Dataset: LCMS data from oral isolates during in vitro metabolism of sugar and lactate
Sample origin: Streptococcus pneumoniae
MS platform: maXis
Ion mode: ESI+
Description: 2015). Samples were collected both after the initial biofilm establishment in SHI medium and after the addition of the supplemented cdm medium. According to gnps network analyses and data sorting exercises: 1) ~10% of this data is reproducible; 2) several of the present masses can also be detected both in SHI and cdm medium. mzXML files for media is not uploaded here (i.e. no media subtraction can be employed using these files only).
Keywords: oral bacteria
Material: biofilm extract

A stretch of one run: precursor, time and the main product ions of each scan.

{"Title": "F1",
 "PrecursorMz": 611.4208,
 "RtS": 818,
 "ms2": [[121.090, 11], [196.172, 12], [336.924, 13], [472.901, 13], [525.366, 9], [542.899, 10], [547.179, 9], [554.297, 10], [566.584, 10], [571.474, 9], [571.550, 10], [608.446, 11], [609.515, 13], [611.414, 100]]}

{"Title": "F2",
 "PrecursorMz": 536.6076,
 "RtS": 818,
 "ms2": [[127.147, 12], [129.986, 14], [163.147, 12], [265.962, 11], [282.284, 18], [282.319, 12], [284.331, 10], [298.866, 11], [336.932, 10], [357.297, 11], [430.931, 11], [465.269, 11], [534.704, 10], [536.612, 100]]}

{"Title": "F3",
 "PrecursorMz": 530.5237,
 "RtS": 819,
 "ms2": [[158.965, 18], [184.891, 12], [190.920, 9], [226.949, 31], [227.955, 14], [256.958, 8], [261.132, 9], [271.119, 9], [324.927, 9], [394.879, 8], [465.304, 9], [527.426, 10], [527.819, 9], [530.527, 100]]}

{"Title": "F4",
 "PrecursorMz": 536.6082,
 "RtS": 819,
 "ms2": [[197.969, 10], [214.258, 10], [242.840, 10], [254.285, 11], [259.280, 10], [264.258, 9], [284.290, 11], [298.305, 12], [354.373, 9], [402.960, 11], [499.233, 11], [521.564, 10], [534.401, 16], [536.608, 100]]}

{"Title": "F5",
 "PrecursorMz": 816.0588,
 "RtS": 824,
 "ms2": [[150.127, 69], [151.132, 32], [184.075, 23], [200.950, 11], [492.555, 21], [506.862, 10], [554.456, 11], [775.568, 12], [776.570, 10], [778.584, 11], [812.732, 10], [813.542, 12], [813.699, 12], [816.057, 100]]}

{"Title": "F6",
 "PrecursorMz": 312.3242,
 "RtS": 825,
 "ms2": [[122.102, 10], [124.111, 8], [164.128, 5], [180.878, 5], [181.189, 7], [226.944, 9], [250.968, 8], [294.308, 5], [297.132, 8], [298.141, 9], [309.134, 4], [310.129, 7], [310.307, 7], [312.326, 100]]}

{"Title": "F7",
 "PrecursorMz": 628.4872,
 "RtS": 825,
 "ms2": [[121.079, 8], [150.129, 21], [151.128, 7], [158.964, 7], [200.954, 7], [354.906, 9], [382.247, 9], [423.270, 8], [425.882, 7], [560.500, 100], [561.507, 22], [562.506, 9], [589.553, 7], [626.520, 7]]}

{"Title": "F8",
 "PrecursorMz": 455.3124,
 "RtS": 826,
 "ms2": [[103.036, 3], [184.883, 3], [226.955, 4], [315.143, 3], [316.151, 3], [320.860, 6], [321.142, 3], [329.159, 3], [331.177, 4], [363.763, 3], [452.480, 3], [453.294, 5], [453.523, 4], [455.312, 100]]}

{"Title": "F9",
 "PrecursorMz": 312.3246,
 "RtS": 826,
 "ms2": [[107.967, 10], [112.113, 9], [158.959, 9], [175.949, 13], [198.185, 7], [226.944, 7], [228.951, 8], [250.904, 8], [260.917, 9], [310.251, 8], [310.314, 22], [312.324, 100]]}

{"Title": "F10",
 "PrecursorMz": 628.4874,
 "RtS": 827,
 "ms2": [[150.127, 29], [184.888, 12], [226.954, 20], [311.289, 12], [357.177, 13], [455.304, 12], [560.497, 100], [561.508, 33], [563.500, 13], [570.509, 13], [581.587, 12], [625.531, 15], [626.424, 12], [626.542, 13]]}

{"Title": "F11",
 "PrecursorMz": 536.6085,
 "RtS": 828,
 "ms2": [[135.114, 11], [252.267, 16], [256.276, 12], [264.268, 100], [265.269, 20], [270.979, 28], [282.277, 13], [283.278, 16], [520.508, 74], [521.515, 33], [533.558, 20], [534.376, 11], [534.981, 11], [536.610, 64]]}

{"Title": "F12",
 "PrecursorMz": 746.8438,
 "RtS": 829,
 "ms2": [[150.129, 37], [226.951, 40], [240.211, 23], [473.848, 21], [474.939, 24], [709.384, 100], [710.379, 27], [742.716, 23], [743.739, 26], [744.508, 25], [744.659, 34], [744.705, 24], [744.858, 29], [746.844, 62]]}

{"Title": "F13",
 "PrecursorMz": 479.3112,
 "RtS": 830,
 "ms2": [[158.963, 7], [228.236, 6], [246.123, 7], [254.276, 6], [254.965, 6], [256.260, 8], [257.269, 7], [278.094, 11], [281.106, 5], [312.337, 6], [453.425, 6], [456.213, 9], [476.311, 6], [479.314, 100]]}

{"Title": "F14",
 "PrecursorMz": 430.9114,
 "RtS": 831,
 "ms2": [[149.024, 11], [149.059, 8], [158.962, 15], [202.002, 9], [226.951, 100], [227.946, 6], [239.034, 5], [289.185, 9], [294.939, 10], [320.875, 9], [340.360, 7], [349.188, 9], [386.249, 8], [429.323, 15]]}

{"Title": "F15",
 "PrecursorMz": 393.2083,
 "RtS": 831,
 "ms2": [[120.989, 12], [135.081, 15], [175.032, 13], [226.954, 11], [230.916, 11], [254.984, 11], [272.142, 12], [301.981, 12], [326.989, 14], [329.004, 16], [345.349, 12], [390.375, 13], [391.197, 11], [393.210, 100]]}

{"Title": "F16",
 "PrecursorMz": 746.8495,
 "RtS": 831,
 "ms2": [[99.079, 11], [150.130, 33], [151.129, 10], [158.967, 14], [200.950, 16], [270.978, 14], [474.943, 29], [540.896, 9], [608.872, 10], [709.374, 100], [710.375, 26], [744.634, 19], [744.828, 14], [746.859, 28]]}

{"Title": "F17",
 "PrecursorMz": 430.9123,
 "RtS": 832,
 "ms2": [[129.991, 11], [158.962, 65], [197.971, 15], [218.106, 8], [226.950, 100], [227.951, 21], [228.951, 8], [254.285, 10], [267.047, 10], [343.200, 7], [360.963, 8], [362.933, 26], [428.295, 5], [429.308, 11]]}

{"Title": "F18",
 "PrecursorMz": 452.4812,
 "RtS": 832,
 "ms2": [[158.964, 12], [168.969, 13], [226.962, 11], [228.233, 12], [230.060, 10], [252.995, 11], [257.268, 13], [320.856, 10], [326.345, 10], [329.167, 12], [414.256, 13], [416.308, 10], [450.492, 10], [452.480, 100]]}

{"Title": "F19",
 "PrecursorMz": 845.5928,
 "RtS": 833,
 "ms2": [[216.917, 13], [218.925, 12], [265.972, 16], [270.974, 34], [424.473, 12], [472.895, 12], [508.539, 12], [508.937, 12], [542.816, 12], [571.888, 14], [842.606, 13], [843.703, 12], [843.712, 15], [845.596, 100]]}

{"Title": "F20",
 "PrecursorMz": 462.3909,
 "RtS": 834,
 "ms2": [[154.970, 30], [158.959, 49], [200.948, 48], [214.251, 36], [226.946, 39], [227.958, 35], [265.965, 43], [270.283, 38], [325.924, 32], [394.170, 32], [397.282, 32], [419.330, 29], [459.418, 44], [462.388, 100]]}

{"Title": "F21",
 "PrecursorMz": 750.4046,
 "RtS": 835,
 "ms2": [[129.988, 3], [150.124, 4], [441.288, 2], [693.352, 3], [694.346, 3], [709.378, 100], [710.383, 42], [711.379, 43], [712.377, 12], [713.390, 2], [746.848, 3], [748.551, 2], [748.849, 3], [750.393, 4]]}

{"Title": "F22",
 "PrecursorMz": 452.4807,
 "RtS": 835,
 "ms2": [[102.089, 5], [116.101, 4], [135.003, 4], [184.899, 5], [202.206, 5], [228.230, 15], [229.235, 4], [276.946, 4], [298.311, 4], [312.336, 4], [326.340, 4], [329.180, 4], [409.220, 5], [452.482, 100]]}

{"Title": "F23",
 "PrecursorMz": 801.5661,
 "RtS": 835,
 "ms2": [[150.127, 15], [162.048, 7], [226.953, 13], [270.984, 8], [352.905, 9], [362.932, 7], [428.122, 6], [469.915, 6], [478.542, 10], [515.401, 7], [520.387, 7], [557.704, 6], [776.513, 8], [801.565, 100]]}

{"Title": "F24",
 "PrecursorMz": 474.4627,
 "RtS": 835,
 "ms2": [[135.001, 11], [150.125, 19], [200.950, 15], [252.878, 13], [262.265, 11], [270.980, 15], [272.980, 10], [310.314, 10], [390.953, 12], [408.371, 8], [471.339, 11], [472.322, 10], [472.349, 14], [474.462, 100]]}

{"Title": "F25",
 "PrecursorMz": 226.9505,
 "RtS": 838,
 "ms2": [[111.078, 35], [128.145, 100], [131.087, 33], [135.114, 40], [158.963, 93], [159.960, 41], [161.102, 40], [161.970, 39], [167.144, 44], [197.107, 34], [198.112, 36], [211.117, 33], [225.128, 35], [225.166, 33]]}

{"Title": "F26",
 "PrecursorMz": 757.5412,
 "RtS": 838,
 "ms2": [[150.123, 3], [184.072, 3], [226.951, 4], [387.161, 3], [430.919, 3], [469.333, 3], [496.319, 3], [556.872, 2], [712.381, 9], [713.379, 5], [714.373, 4], [754.495, 3], [754.631, 3], [757.544, 100]]}

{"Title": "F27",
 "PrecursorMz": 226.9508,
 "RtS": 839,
 "ms2": [[144.959, 53], [158.963, 58], [170.080, 70], [184.209, 57], [185.002, 63], [186.121, 66], [208.169, 66], [210.118, 57], [225.138, 100]]}

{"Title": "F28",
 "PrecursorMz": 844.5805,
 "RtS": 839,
 "ms2": [[135.100, 17], [150.128, 14], [226.950, 22], [243.951, 19], [265.962, 25], [303.893, 14], [329.253, 16], [367.882, 15], [803.587, 21], [815.052, 18], [836.165, 16], [840.715, 16], [841.618, 25], [844.584, 100]]}

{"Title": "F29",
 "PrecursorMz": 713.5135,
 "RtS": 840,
 "ms2": [[117.077, 4], [122.097, 3], [135.003, 3], [150.126, 13], [151.130, 4], [191.148, 3], [207.997, 3], [226.947, 4], [469.329, 3], [499.371, 3], [632.604, 3], [669.602, 3], [711.477, 4], [713.517, 100]]}

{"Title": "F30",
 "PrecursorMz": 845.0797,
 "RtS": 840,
 "ms2": [[150.127, 16], [167.995, 17], [200.951, 15], [243.942, 14], [309.985, 15], [437.934, 15], [623.875, 15], [652.908, 14], [711.871, 17], [836.425, 15], [839.825, 15], [842.655, 18], [842.693, 30], [845.079, 100]]}
